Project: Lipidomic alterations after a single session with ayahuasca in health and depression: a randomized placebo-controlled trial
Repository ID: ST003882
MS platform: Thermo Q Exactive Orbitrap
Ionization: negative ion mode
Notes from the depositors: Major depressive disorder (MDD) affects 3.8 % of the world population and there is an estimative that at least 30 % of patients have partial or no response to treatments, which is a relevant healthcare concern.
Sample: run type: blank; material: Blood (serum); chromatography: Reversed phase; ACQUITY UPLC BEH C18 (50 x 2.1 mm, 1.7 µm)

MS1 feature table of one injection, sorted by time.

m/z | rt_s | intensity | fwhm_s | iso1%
201.0354 | 817 | 1.6e5 | 10 | -
371.1711 | 817 | 1.4e5 | 13 | -
217.0913 | 818 | 2.6e5 | 6 | -
197.9630 | 818 | 2.1e5 | 7 | -
451.2107 | 818 | 1.7e5 | 7 | -
315.1813 | 818 | 1.4e5 | 13 | -
541.0028 | 818 | 1.4e5 | 7 | -
461.2394 | 818 | 1.3e5 | 7 | -
217.0757 | 818 | 1.3e5 | 5 | -
327.1808 | 818 | 1.3e5 | 12 | -
419.2652 | 818 | 1.3e5 | 7 | -
289.1294 | 818 | 1.2e5 | 10 | -
285.0332 | 818 | 9.9e4 | 10 | -
333.1918 | 818 | 9.7e4 | 7 | -
125.9000 | 818 | 2.6e5 | 5 | -
687.5719 | 818 | 1.6e5 | 9 | -
223.0278 | 818 | 9.9e4 | 15 | -
461.2760 | 818 | 8.9e4 | 7 | -
473.2757 | 819 | 2.7e5 | 10 | -
489.2702 | 819 | 1.9e5 | 17 | -
415.1973 | 819 | 1.4e5 | 7 | -
359.2074 | 819 | 1.3e5 | 13 | -
367.0289 | 819 | 1.1e5 | 8 | -
139.0764 | 819 | 9.1e4 | 4 | -
141.0115 | 820 | 3.0e5 | 16 | -
403.2335 | 820 | 1.4e5 | 8 | -
543.2837 | 820 | 1.0e5 | 5 | -
136.8630 | 821 | 3.4e5 | 12 | -
117.0557 | 821 | 2.1e5 | 16 | -
385.1865 | 821 | 1.4e5 | 8 | -
429.2129 | 821 | 8.7e4 | 4 | -
285.1711 | 821 | 8.1e4 | 5 | -
627.0179 | 821 | 1.4e5 | 10 | -
682.9710 | 821 | 1.3e5 | 6 | -
217.0236 | 821 | 1.3e5 | 7 | -
128.0045 | 821 | 7.9e4 | 7 | -
345.1919 | 822 | 6.6e4 | 6 | -
457.2817 | 823 | 8.8e4 | 5 | -
141.0227 | 824 | 3.3e5 | 13 | -
125.9003 | 824 | 2.9e5 | 5 | -
247.0137 | 824 | 2.5e5 | 7 | -
171.0275 | 824 | 1.9e5 | 7 | -
227.0527 | 824 | 1.4e5 | 11 | -
434.9326 | 824 | 9.5e4 | 13 | -
216.0136 | 824 | 6.4e4 | 7 | -
147.9630 | 824 | 1.0e5 | 13 | -
291.0075 | 824 | 9.1e4 | 4 | -
347.0653 | 824 | 8.9e4 | 7 | -
174.0020 | 825 | 2.1e5 | 7 | -
127.8972 | 825 | 1.2e5 | 17 | -
111.0452 | 825 | 6.6e4 | 8 | -
376.1957 | 825 | 5.7e4 | 5 | -
116.9285 | 825 | 5.1e4 | 5 | -
178.9632 | 826 | 3.0e5 | 7 | -
117.0193 | 826 | 2.8e5 | 7 | -
434.9200 | 826 | 2.5e5 | 5 | -
440.9371 | 826 | 1.6e5 | 5 | -
130.0590 | 826 | 7.1e4 | 6 | -
282.9482 | 827 | 2.3e5 | 5 | -
178.9507 | 827 | 1.5e5 | 5 | -
216.9096 | 827 | 1.1e5 | 4 | -
364.9512 | 827 | 9.3e4 | 4 | -
140.9734 | 827 | 9.2e4 | 9 | -
292.9048 | 827 | 7.0e4 | 5 | -
336.9400 | 827 | 6.9e4 | 4 | -
123.0088 | 827 | 6.3e4 | 4 | -
213.0154 | 827 | 1.4e5 | 14 | -
516.9225 | 827 | 1.3e5 | 7 | -
214.8329 | 827 | 6.0e4 | 4 | -
256.9458 | 829 | 7.0e4 | 7 | -
311.2955 | 830 | 6.8e4 | 10 | -
125.8999 | 830 | 1.8e5 | 10 | -
225.7958 | 830 | 1.1e5 | 7 | -
285.2072 | 830 | 9.7e4 | 13 | -
341.1963 | 830 | 6.1e4 | 13 | -
436.9282 | 830 | 5.2e4 | 6 | -
148.9701 | 831 | 1.8e5 | 15 | -
146.9719 | 831 | 8.2e4 | 8 | -
283.2280 | 831 | 7.2e4 | 4 | -
167.8775 | 832 | 7.0e4 | 10 | -
327.1450 | 832 | 6.0e4 | 7 | -
819.5932 | 832 | 5.9e4 | 7 | -
343.1760 | 833 | 7.0e4 | 11 | -
843.5950 | 833 | 6.3e4 | 4 | -
280.2364 | 833 | 5.6e4 | 6 | -
261.1343 | 834 | 7.3e4 | 6 | -
363.0426 | 835 | 8.2e4 | 7 | -
442.2651 | 836 | 7.1e4 | 4 | -
149.0607 | 836 | 6.1e4 | 15 | -
